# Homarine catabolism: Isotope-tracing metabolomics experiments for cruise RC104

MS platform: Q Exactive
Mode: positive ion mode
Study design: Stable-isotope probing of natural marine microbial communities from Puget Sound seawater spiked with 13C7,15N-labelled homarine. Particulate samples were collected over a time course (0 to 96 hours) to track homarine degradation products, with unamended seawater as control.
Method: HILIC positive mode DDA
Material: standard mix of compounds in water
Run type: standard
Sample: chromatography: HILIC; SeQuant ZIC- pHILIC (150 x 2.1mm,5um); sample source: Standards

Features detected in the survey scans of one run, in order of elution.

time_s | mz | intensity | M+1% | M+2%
546 | 123.0489 | 2.3e4 | - | -
546 | 291.0654 | 1.4e4 | - | -
546 | 384.3581 | 1.2e4 | - | -
546 | 160.0658 | 1.2e4 | - | -
546 | 121.0078 | 1.1e4 | - | -
547 | 95.0495 | 3.4e4 | - | -
547 | 115.0601 | 2.4e4 | - | -
547 | 264.1439 | 1.9e4 | - | -
547 | 236.1062 | 1.6e4 | - | -
547 | 162.1122 | 1.3e4 | - | -
547 | 190.0498 | 1.1e4 | - | -
547 | 436.3418 | 9.7e3 | - | -
547 | 142.1226 | 9.4e3 | - | -
548 | 295.1136 | 2.7e4 | - | -
548 | 83.0657 | 2.3e4 | - | -
548 | 208.1696 | 1.9e4 | - | -
548 | 341.1739 | 1.5e4 | - | -
548 | 240.1423 | 1.4e4 | - | -
548 | 201.0389 | 1.4e4 | - | -
548 | 208.0933 | 1.3e4 | - | -
548 | 135.1015 | 1.2e4 | - | -
548 | 124.0758 | 9.4e3 | - | -
548 | 336.3257 | 9.3e3 | - | -
549 | 112.0759 | 3.0e4 | - | -
549 | 60.0581 | 2.1e4 | - | -
549 | 292.0989 | 2.0e4 | - | -
549 | 129.7036 | 1.8e4 | - | -
549 | 289.1755 | 1.5e4 | - | -
549 | 82.0531 | 1.3e4 | - | -
549 | 196.0804 | 1.1e4 | - | -
549 | 322.1610 | 9.6e3 | - | -
550 | 160.6220 | 3.8e4 | - | -
550 | 86.0970 | 2.5e4 | - | -
550 | 136.0215 | 1.5e4 | - | -
550 | 130.0594 | 1.1e4 | - | -
550 | 109.0763 | 1.0e4 | - | -
552 | 329.2796 | 1.3e4 | - | -
552 | 115.0949 | 8.6e3 | - | -
553 | 99.0557 | 1.1e4 | - | -
553 | 211.1077 | 8.3e3 | - | -
554 | 273.2533 | 1.7e4 | - | -
554 | 168.0253 | 1.1e4 | - | -
554 | 216.0957 | 1.0e4 | - | -
556 | 127.0866 | 1.1e4 | - | -
556 | 112.0508 | 9.6e3 | - | -
556 | 287.1046 | 8.4e3 | - | -
556 | 396.9698 | 7.7e3 | - | -
556 | 117.1023 | 7.6e3 | - | -
557 | 327.1299 | 3.0e4 | - | -
557 | 306.1181 | 2.4e4 | - | -
557 | 121.0649 | 1.4e4 | - | -
557 | 284.0352 | 1.1e4 | - | -
557 | 103.0546 | 8.4e3 | - | -
557 | 158.0964 | 7.9e3 | - | -
558 | 285.0694 | 3.1e4 | - | -
558 | 134.0601 | 2.8e4 | - | -
558 | 148.0392 | 1.9e4 | - | -
558 | 288.1008 | 1.4e4 | - | -
558 | 432.0737 | 1.3e4 | - | -
558 | 302.0809 | 1.1e4 | - | -
558 | 344.0938 | 1.1e4 | - | -
558 | 137.0597 | 9.8e3 | - | -
558 | 245.0769 | 9.5e3 | - | -
559 | 107.0495 | 1.7e4 | - | -
559 | 162.1122 | 1.2e4 | - | -
559 | 288.2894 | 1.0e4 | - | -
559 | 222.0239 | 9.3e3 | - | -
561 | 296.1702 | 3.6e4 | - | -
561 | 183.0783 | 1.6e4 | - | -
561 | 336.3256 | 8.4e3 | - | -
561 | 143.0550 | 7.7e3 | - | -
562 | 115.0600 | 2.4e4 | - | -
563 | 195.1207 | 8.3e3 | - | -
564 | 223.0208 | 1.3e4 | - | -
564 | 234.1851 | 1.1e4 | - | -
566 | 133.0634 | 1.7e4 | - | -
566 | 116.1365 | 1.3e4 | - | -
566 | 142.0862 | 8.8e3 | - | -
567 | 84.0579 | 4.0e4 | - | -
567 | 60.0581 | 2.6e4 | - | -
567 | 250.0506 | 2.0e4 | - | -
567 | 116.3946 | 1.9e4 | - | -
567 | 147.1127 | 1.7e4 | - | -
567 | 284.9877 | 1.5e4 | - | -
567 | 198.0090 | 1.2e4 | - | -
567 | 213.0941 | 1.1e4 | - | -
568 | 261.1195 | 2.8e4 | - | -
568 | 227.0791 | 1.5e4 | - | -
568 | 277.0492 | 1.1e4 | - | -
568 | 208.0738 | 1.1e4 | - | -
568 | 123.3937 | 7.7e3 | - | -
570 | 103.0507 | 4.1e4 | - | -
570 | 74.0243 | 3.1e4 | - | -
570 | 143.1178 | 3.1e4 | - | -
570 | 203.0548 | 1.6e4 | - | -
570 | 293.1457 | 1.4e4 | - | -
570 | 216.0950 | 1.3e4 | - | -
570 | 250.1647 | 1.2e4 | - | -
570 | 164.9813 | 1.2e4 | - | -
570 | 165.0303 | 1.1e4 | - | -
570 | 268.0962 | 1.0e4 | - | -
570 | 98.9846 | 1.0e4 | - | -
570 | 185.0258 | 8.8e3 | - | -
570 | 83.0471 | 8.5e3 | - | -
571 | 247.1765 | 3.7e4 | - | -
571 | 219.0589 | 2.4e4 | - | -
571 | 251.0850 | 2.2e4 | - | -
571 | 207.0613 | 1.9e4 | - | -
571 | 115.7482 | 1.9e4 | - | -
571 | 116.0476 | 1.6e4 | - | -
571 | 189.7972 | 1.1e4 | - | -
571 | 209.0701 | 1.1e4 | - | -
571 | 131.1624 | 1.1e4 | - | -
571 | 287.0394 | 1.1e4 | - | -
571 | 398.0893 | 9.9e3 | - | -
572 | 95.0495 | 3.4e4 | - | -
572 | 157.0971 | 3.2e4 | - | -
572 | 103.0393 | 2.2e4 | - | -
572 | 278.0835 | 1.6e4 | - | -
572 | 167.0524 | 1.6e4 | - | -
572 | 245.0954 | 1.5e4 | - | -
572 | 75.0269 | 1.4e4 | - | -
572 | 208.0930 | 1.3e4 | - | -
572 | 179.1622 | 1.3e4 | - | -
572 | 188.4529 | 1.2e4 | - | -
572 | 261.9043 | 1.2e4 | - | -
572 | 215.0883 | 1.1e4 | - | -
572 | 218.0248 | 1.1e4 | - | -
572 | 231.0466 | 1.1e4 | - | -
572 | 95.0860 | 1.0e4 | - | -
574 | 284.0979 | 3.5e4 | - | -
574 | 84.0579 | 3.4e4 | - | -
574 | 228.0149 | 2.6e4 | - | -
574 | 161.1073 | 2.5e4 | - | -
574 | 221.1019 | 2.3e4 | - | -
574 | 223.0500 | 1.6e4 | - | -
574 | 192.1746 | 1.5e4 | - | -
574 | 313.1430 | 1.2e4 | - | -
574 | 193.1335 | 1.2e4 | - | -
574 | 164.0336 | 1.2e4 | - | -
574 | 93.0218 | 1.1e4 | - | -
574 | 104.0372 | 1.0e4 | - | -
574 | 98.9950 | 8.8e3 | - | -
574 | 115.0949 | 8.5e3 | - | -
575 | 234.1335 | 3.7e4 | - | -
575 | 99.0921 | 1.9e4 | - | -
575 | 262.3516 | 1.4e4 | - | -
575 | 150.0300 | 1.3e4 | - | -
575 | 173.1284 | 1.1e4 | - | -
575 | 166.0824 | 8.5e3 | - | -
575 | 123.0655 | 7.9e3 | - | -
576 | 122.0813 | 3.8e4 | - | -
576 | 187.1440 | 2.1e4 | - | -
578 | 185.0770 | 2.3e4 | - | -
578 | 343.2953 | 1.6e4 | - | -
578 | 222.1124 | 1.6e4 | - | -
578 | 359.1383 | 1.4e4 | - | -
578 | 186.9439 | 1.4e4 | - | -
578 | 82.0531 | 1.4e4 | - | -
578 | 118.0348 | 9.5e3 | - | -
578 | 83.0748 | 7.9e3 | - | -
579 | 221.0232 | 4.1e4 | - | -
579 | 125.0710 | 1.7e4 | - | -
579 | 277.0880 | 9.0e3 | - | -
579 | 156.1495 | 8.6e3 | - | -
579 | 169.0470 | 8.4e3 | - | -
581 | 219.9892 | 1.7e4 | - | -
581 | 384.4024 | 1.4e4 | - | -
581 | 229.1990 | 1.2e4 | - | -
581 | 242.0196 | 1.0e4 | - | -
581 | 142.1226 | 8.4e3 | - | -
582 | 241.0186 | 2.5e4 | - | -
582 | 304.1501 | 2.0e4 | - | -
582 | 224.1644 | 1.0e4 | - | -
583 | 95.0495 | 1.9e4 | - | -
583 | 262.0513 | 1.4e4 | - | -
583 | 129.1024 | 1.2e4 | - | -
583 | 158.0924 | 1.1e4 | - | -
583 | 294.1542 | 9.7e3 | - | -
583 | 158.0964 | 8.8e3 | - | -
583 | 226.1800 | 8.8e3 | - | -
583 | 307.9562 | 8.2e3 | - | -
583 | 137.1074 | 7.9e3 | - | -
584 | 127.0867 | 1.4e4 | - | -
584 | 325.1242 | 1.4e4 | - | -
584 | 213.0945 | 1.2e4 | - | -
584 | 243.2066 | 1.2e4 | - | -
584 | 256.1656 | 9.1e3 | - | -
584 | 112.0508 | 8.0e3 | - | -
584 | 501.9132 | 7.7e3 | - | -
586 | 178.0824 | 1.1e4 | - | -
586 | 226.1072 | 1.1e4 | - | -
586 | 163.0749 | 1.1e4 | - | -
586 | 179.1623 | 1.0e4 | - | -
586 | 438.9975 | 9.8e3 | - | -
586 | 149.1171 | 9.0e3 | - | -
586 | 374.9619 | 8.8e3 | - | -
586 | 236.9532 | 8.3e3 | - | -
587 | 95.5459 | 2.9e4 | - | -
587 | 239.9847 | 2.0e4 | - | -
587 | 244.1178 | 1.7e4 | - | -
587 | 111.0555 | 1.5e4 | - | -
587 | 164.0336 | 1.0e4 | - | -
587 | 523.8956 | 1.0e4 | - | -
587 | 253.9649 | 7.8e3 | - | -
589 | 211.0937 | 2.5e4 | - | -
589 | 311.9660 | 1.6e4 | - | -
589 | 228.2069 | 1.1e4 | - | -
589 | 222.0240 | 1.1e4 | - | -
589 | 303.9589 | 1.1e4 | - | -
589 | 229.1042 | 1.1e4 | - | -
589 | 179.0736 | 8.0e3 | - | -
589 | 212.0738 | 7.9e3 | - | -
590 | 83.0659 | 1.2e4 | - | -
590 | 436.3417 | 1.0e4 | - | -
590 | 140.0148 | 9.9e3 | - | -
590 | 418.9517 | 8.5e3 | - | -
591 | 328.9776 | 1.4e4 | - | -
591 | 414.9802 | 9.6e3 | - | -
593 | 115.0602 | 2.5e4 | - | -
593 | 143.0665 | 9.3e3 | - | -
594 | 88.0220 | 2.7e4 | - | -
595 | 84.0579 | 3.5e4 | - | -
595 | 115.0592 | 3.2e4 | - | -
595 | 594.0944 | 1.1e4 | - | -
597 | 293.1241 | 1.6e4 | - | -
597 | 238.0934 | 1.1e4 | - | -
597 | 258.1563 | 8.0e3 | - | -
598 | 386.1258 | 3.2e4 | - | -
598 | 306.1181 | 2.8e4 | - | -
598 | 340.1072 | 1.9e4 | - | -
598 | 168.0688 | 1.0e4 | - | -
598 | 88.1126 | 9.3e3 | - | -
598 | 239.1424 | 7.7e3 | - | -
599 | 252.1439 | 2.9e4 | - | -
599 | 448.1246 | 1.6e4 | - | -
599 | 158.1539 | 1.2e4 | - | -
601 | 407.1103 | 3.4e4 | - | -
601 | 393.0625 | 3.3e4 | 29 | -
601 | 284.0439 | 3.0e4 | - | -
601 | 477.0325 | 1.4e4 | - | -
601 | 289.0143 | 1.2e4 | - | -
601 | 209.0771 | 1.2e4 | - | -
601 | 611.1614 | 1.2e4 | - | -
601 | 352.0359 | 1.1e4 | - | -
601 | 401.1234 | 1.1e4 | - | -
601 | 411.1440 | 9.5e3 | - | -
602 | 269.0668 | 3.8e4 | 20 | -
602 | 243.0264 | 3.1e4 | - | -
602 | 431.1029 | 1.9e4 | - | -
602 | 337.1074 | 1.5e4 | - | -
602 | 137.0651 | 1.4e4 | - | -
602 | 195.1210 | 1.1e4 | - | -
602 | 278.1595 | 8.9e3 | - | -
602 | 358.2009 | 8.7e3 | - | -
602 | 131.0815 | 8.6e3 | - | -
602 | 356.1020 | 8.4e3 | - | -
603 | 348.0388 | 2.2e4 | - | -
603 | 349.0729 | 1.9e4 | - | -
603 | 161.5440 | 1.8e4 | - | -
603 | 162.6107 | 1.6e4 | - | -
603 | 213.0942 | 1.1e4 | - | -
603 | 236.0737 | 1.0e4 | - | -
603 | 249.0343 | 1.0e4 | - | -
605 | 105.0549 | 1.9e4 | - | -
605 | 388.1084 | 1.6e4 | - | -
605 | 185.0919 | 1.3e4 | - | -
605 | 353.1025 | 1.2e4 | - | -
605 | 244.2634 | 9.2e3 | - | -
606 | 84.0579 | 3.2e4 | - | -
606 | 247.0539 | 2.6e4 | - | -
606 | 208.1179 | 2.1e4 | - | -
606 | 213.0946 | 1.2e4 | - | -
606 | 99.0558 | 1.1e4 | - | -
606 | 173.1284 | 1.1e4 | - | -
606 | 264.1440 | 1.0e4 | - | -
606 | 355.1180 | 7.6e3 | - | -
607 | 95.0494 | 2.1e4 | - | -
607 | 86.0799 | 1.6e4 | - | -
607 | 191.0913 | 1.4e4 | - | -
607 | 436.3418 | 1.1e4 | - | -
607 | 127.0866 | 1.1e4 | - | -
607 | 371.0416 | 1.0e4 | - | -
608 | 266.0983 | 3.5e4 | - | -
608 | 103.0393 | 2.6e4 | - | -
608 | 220.1292 | 1.4e4 | - | -
608 | 319.1146 | 1.3e4 | - | -
608 | 272.1426 | 8.6e3 | - | -
608 | 211.1076 | 8.0e3 | - | -
609 | 73.0848 | 4.1e4 | - | -
609 | 161.5802 | 3.4e4 | - | -
609 | 162.6471 | 3.3e4 | - | -
609 | 243.0825 | 2.4e4 | - | -
609 | 267.9762 | 2.4e4 | - | -
609 | 198.1277 | 1.6e4 | - | -
609 | 98.0717 | 1.2e4 | - | -
609 | 492.3235 | 1.0e4 | - | -
609 | 336.3257 | 1.0e4 | - | -
609 | 144.0518 | 8.6e3 | - | -
609 | 83.5364 | 8.2e3 | - | -
611 | 145.6618 | 3.4e4 | - | -
611 | 146.5748 | 3.2e4 | - | -
611 | 60.0578 | 2.3e4 | - | -
611 | 143.1542 | 2.0e4 | - | -
611 | 149.0134 | 1.4e4 | - | -
611 | 296.0453 | 1.0e4 | - | -
612 | 146.1492 | 2.2e4 | - | -
612 | 60.0815 | 1.9e4 | - | -
612 | 216.0963 | 1.6e4 | - | -
612 | 165.1200 | 1.4e4 | - | -
612 | 290.2685 | 1.3e4 | - | -
612 | 95.0859 | 1.3e4 | - | -
612 | 536.1647 | 1.0e4 | - | -
612 | 94.0527 | 8.8e3 | - | -
613 | 162.1505 | 1.5e4 | - | -
613 | 162.2210 | 1.4e4 | - | -
613 | 199.1804 | 1.3e4 | - | -
613 | 198.0171 | 1.2e4 | - | -
613 | 217.1069 | 1.1e4 | - | -
613 | 329.2795 | 9.0e3 | - | -
613 | 193.1334 | 8.4e3 | - | -
614 | 84.0579 | 3.7e4 | - | -
614 | 60.0579 | 3.2e4 | - | -
614 | 167.0613 | 1.5e4 | - | -
614 | 286.2122 | 1.4e4 | - | -
614 | 91.0421 | 1.2e4 | - | -
614 | 112.0620 | 9.2e3 | - | -
614 | 227.0621 | 9.0e3 | - | -
616 | 75.0559 | 4.0e4 | - | -
616 | 215.0887 | 1.6e4 | - | -
616 | 234.1851 | 1.4e4 | - | -
616 | 212.0738 | 1.3e4 | - | -
616 | 207.0613 | 1.0e4 | - | -
616 | 123.0152 | 9.1e3 | - | -
616 | 117.1024 | 8.2e3 | - | -
616 | 304.2478 | 8.1e3 | - | -
617 | 146.0849 | 3.5e4 | - | -
617 | 280.0374 | 1.9e4 | - | -
617 | 222.0470 | 1.8e4 | - | -
617 | 368.0171 | 1.5e4 | - | -
617 | 146.0925 | 1.4e4 | - | -
617 | 112.0508 | 1.1e4 | - | -
617 | 279.0510 | 1.0e4 | - | -
617 | 164.0335 | 1.0e4 | - | -
617 | 226.1800 | 9.5e3 | - | -
617 | 101.0533 | 9.1e3 | - | -
617 | 99.0920 | 8.8e3 | - | -
617 | 97.0846 | 8.5e3 | - | -
618 | 262.0395 | 3.2e4 | - | -
618 | 140.0042 | 2.3e4 | - | -
618 | 176.0916 | 2.1e4 | - | -
618 | 95.0495 | 1.9e4 | - | -
618 | 359.1382 | 1.9e4 | - | -
618 | 209.0702 | 1.4e4 | - | -
618 | 141.1134 | 1.4e4 | - | -
618 | 215.0881 | 1.2e4 | - | -
618 | 418.9517 | 1.1e4 | - | -
618 | 84.0813 | 8.3e3 | - | -
618 | 190.0497 | 7.6e3 | - | -
620 | 263.0735 | 3.8e4 | - | -
620 | 162.1275 | 1.9e4 | - | -
620 | 157.1699 | 9.3e3 | - | -
621 | 115.0594 | 2.9e4 | - | -
621 | 163.5247 | 1.3e4 | - | -
621 | 179.1623 | 1.2e4 | - | -
621 | 123.3939 | 1.1e4 | - | -
621 | 226.1035 | 1.1e4 | - | -
621 | 129.1023 | 9.1e3 | - | -
621 | 149.1169 | 8.9e3 | - | -
621 | 216.0939 | 8.6e3 | - | -
621 | 130.1340 | 7.8e3 | - | -
622 | 242.0551 | 1.3e4 | - | -
622 | 142.0479 | 9.2e3 | - | -
623 | 243.2066 | 1.0e4 | - | -
623 | 229.1990 | 1.0e4 | - | -
623 | 168.1229 | 1.0e4 | - | -
625 | 145.0608 | 2.2e4 | - | -
625 | 145.9854 | 1.8e4 | - | -
625 | 329.0314 | 8.8e3 | - | -
625 | 195.1210 | 8.0e3 | - | -
626 | 60.0581 | 2.0e4 | - | -
626 | 211.1076 | 7.8e3 | - | -
628 | 115.0589 | 3.8e4 | - | -
628 | 224.0878 | 3.2e4 | - | -
628 | 84.0579 | 2.8e4 | - | -
628 | 221.0882 | 1.5e4 | - | -
628 | 182.0275 | 1.3e4 | - | -
628 | 315.0038 | 9.3e3 | - | -
628 | 264.0677 | 8.8e3 | - | -
628 | 303.9587 | 8.6e3 | - | -
628 | 208.1292 | 8.2e3 | - | -
629 | 278.1232 | 2.3e4 | - | -
629 | 182.0593 | 1.2e4 | - | -
629 | 137.0559 | 8.6e3 | - | -
629 | 113.0712 | 8.2e3 | - | -
629 | 63.0641 | 7.6e3 | - | -
630 | 165.0579 | 2.8e4 | - | -
630 | 315.1034 | 1.8e4 | - | -
630 | 165.0303 | 1.1e4 | - | -
630 | 208.1695 | 9.8e3 | - | -
